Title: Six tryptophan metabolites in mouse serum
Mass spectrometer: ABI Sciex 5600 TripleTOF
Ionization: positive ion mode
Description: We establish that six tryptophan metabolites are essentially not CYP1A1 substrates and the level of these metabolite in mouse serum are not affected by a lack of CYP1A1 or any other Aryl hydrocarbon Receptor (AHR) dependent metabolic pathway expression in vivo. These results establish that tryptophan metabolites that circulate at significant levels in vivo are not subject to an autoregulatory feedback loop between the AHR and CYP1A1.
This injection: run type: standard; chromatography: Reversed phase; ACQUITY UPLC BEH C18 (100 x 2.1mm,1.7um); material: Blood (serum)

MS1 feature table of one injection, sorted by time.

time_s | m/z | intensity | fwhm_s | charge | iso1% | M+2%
459 | 214.113 | 8.6e1 | 55 | - | - | -
459 | 112.007 | 8.2e1 | 48 | - | - | -
459 | 120.968 | 7.7e1 | 45 | - | - | -
459 | 210.933 | 5.1e1 | 14 | - | - | -
461 | 273.167 | 9.7e2 | 26 | 1 | 20 | -
461 | 357.188 | 2.7e2 | 26 | - | - | -
461 | 329.191 | 2.4e2 | 12 | - | - | -
461 | 351.238 | 1.9e2 | 36 | - | - | -
461 | 261.129 | 1.7e2 | 29 | - | - | -
461 | 429.247 | 1.2e2 | 19 | - | - | -
461 | 323.146 | 1.1e2 | 17 | - | - | -
461 | 213.146 | 9.0e1 | 24 | - | - | -
461 | 245.077 | 7.7e1 | 21 | - | - | -
461 | 101.964 | 6.7e1 | 29 | - | - | -
461 | 355.069 | 6.1e1 | 17 | - | - | -
461 | 547.349 | 5.8e1 | 14 | - | - | -
468 | 332.213 | 1.5e2 | 45 | - | - | -
468 | 363.075 | 1.1e2 | 21 | - | - | -
468 | 213.073 | 9.1e1 | 33 | - | - | -
468 | 223.131 | 8.3e1 | 21 | - | - | -
468 | 262.859 | 6.8e1 | 14 | - | - | -
468 | 355.112 | 6.1e1 | 12 | - | - | -
468 | 247.893 | 5.8e1 | 21 | - | - | -
471 | 133.013 | 1.0e3 | 10 | - | - | -
471 | 299.149 | 9.4e2 | 10 | 1 | 19 | -
471 | 344.208 | 3.2e2 | 14 | - | - | -
471 | 135.080 | 2.5e2 | 14 | - | - | -
471 | 313.161 | 2.5e2 | 55 | - | - | -
471 | 138.977 | 2.3e2 | 19 | - | - | -
471 | 165.076 | 2.2e2 | 12 | - | - | -
471 | 87.924 | 1.7e2 | 17 | - | - | -
471 | 207.100 | 1.7e2 | 21 | - | - | -
471 | 235.168 | 1.6e2 | 24 | - | - | -
471 | 141.071 | 1.5e2 | 31 | - | - | -
471 | 397.188 | 1.5e2 | 33 | - | - | -
471 | 387.199 | 1.4e2 | 45 | - | - | -
471 | 200.098 | 1.4e2 | 19 | - | - | -
471 | 219.898 | 1.3e2 | 12 | - | - | -
471 | 235.131 | 1.1e2 | 21 | - | - | -
471 | 153.091 | 9.7e1 | 45 | - | - | -
